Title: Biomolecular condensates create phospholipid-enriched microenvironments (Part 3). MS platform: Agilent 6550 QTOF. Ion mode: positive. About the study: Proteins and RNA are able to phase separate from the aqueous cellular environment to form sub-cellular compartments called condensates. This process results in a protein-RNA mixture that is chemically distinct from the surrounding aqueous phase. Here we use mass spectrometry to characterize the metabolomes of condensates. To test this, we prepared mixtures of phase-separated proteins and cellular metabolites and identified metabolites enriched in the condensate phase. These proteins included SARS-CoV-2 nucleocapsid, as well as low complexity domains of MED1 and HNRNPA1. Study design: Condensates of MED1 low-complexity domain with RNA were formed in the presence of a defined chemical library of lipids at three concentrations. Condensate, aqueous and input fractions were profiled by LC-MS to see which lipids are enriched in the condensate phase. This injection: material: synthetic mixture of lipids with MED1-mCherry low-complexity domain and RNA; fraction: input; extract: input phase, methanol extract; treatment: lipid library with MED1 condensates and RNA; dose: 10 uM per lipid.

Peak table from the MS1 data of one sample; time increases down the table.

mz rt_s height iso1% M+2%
383.351 65 1.7e4 - -
540.448 65 1.6e4 - -
309.279 65 1.6e4 - -
318.227 65 1.4e4 - -
250.987 66 4.5e4 - -
276.194 66 4.1e4 - -
257.176 66 3.5e4 - -
327.289 66 3.2e4 - -
243.160 66 3.0e4 - -
512.416 66 2.9e4 - -
341.305 66 2.8e4 - -
257.211 66 2.5e4 - -
230.175 66 2.5e4 - -
161.096 66 2.3e4 - -
267.229 66 2.2e4 - -
259.156 66 2.1e4 - -
243.195 66 2.1e4 - -
183.102 66 2.0e4 - -
317.082 66 2.0e4 - -
232.155 66 1.8e4 - -
279.231 66 1.8e4 - -
219.174 66 1.7e4 - -
222.149 66 1.7e4 - -
229.179 66 1.6e4 - -
367.320 66 1.6e4 - -
623.328 67 3.5e4 - -
518.339 67 3.4e4 - -
431.235 67 2.3e4 - -
901.237 72 3.0e4 - -
381.986 73 3.5e4 - -
853.379 76 4.3e4 56 -
943.422 77 2.2e4 63 -
721.507 78 4.1e4 51 -
1344.576 78 3.3e4 186 -
1220.545 79 2.2e4 145 -
902.897 79 1.9e4 - -
963.659 79 1.9e4 70 -
623.386 79 1.3e4 - -
1342.926 79 1.3e4 100 -
1063.711 79 1.1e4 - -
607.391 79 8.1e3 - -
763.554 80 3.5e4 48 -
968.485 80 2.8e4 54 -
863.606 80 2.8e4 62 -
941.602 80 2.5e4 60 -
647.459 80 2.0e4 48 -
695.359 80 1.4e4 - -
586.439 80 1.3e4 - -
1041.654 80 1.2e4 - -
918.446 80 1.2e4 - -
419.316 80 1.1e4 - -
473.318 81 4.1e4 - -
726.371 81 4.0e4 44 -
798.392 81 2.8e4 46 -
914.471 81 2.4e4 50 -
487.333 81 2.0e4 - -
800.407 81 1.9e4 - -
1048.440 81 1.6e4 - -
519.181 81 1.5e4 - -
848.409 81 1.5e4 - -
670.341 81 1.4e4 - -
669.333 81 1.3e4 - -
702.347 81 1.2e4 - -
696.352 81 9.5e3 - -
253.105 81 6.7e3 - -
648.336 82 3.9e4 39 -
628.297 82 3.9e4 - -
505.320 82 3.4e4 - -
613.301 82 3.1e4 - -
522.249 82 3.0e4 - -
633.341 82 2.8e4 - -
600.337 82 2.7e4 - -
523.176 82 2.6e4 - -
666.350 82 2.5e4 - -
575.299 82 2.5e4 - -
610.331 82 2.4e4 - -
578.390 82 2.3e4 - -
823.315 82 2.1e4 - -
744.378 82 1.7e4 - -
621.312 82 1.7e4 - -
722.384 82 1.5e4 - -
820.428 82 1.5e4 - -
539.253 82 1.0e4 - -
281.248 82 7.7e3 - -
890.446 82 6.5e3 - -
147.080 83 3.8e4 - -
634.345 83 3.8e4 - -
447.241 83 3.5e4 - -
719.440 83 3.2e4 - -
614.314 83 2.9e4 - -
788.442 83 2.8e4 - -
606.292 83 2.6e4 - -
337.201 83 2.4e4 - -
305.215 83 2.0e4 - -
672.355 83 1.9e4 - -
690.368 83 1.8e4 - -
706.366 83 1.5e4 - -
387.194 83 1.4e4 - -
668.371 83 1.4e4 - -
269.100 84 4.6e4 - -
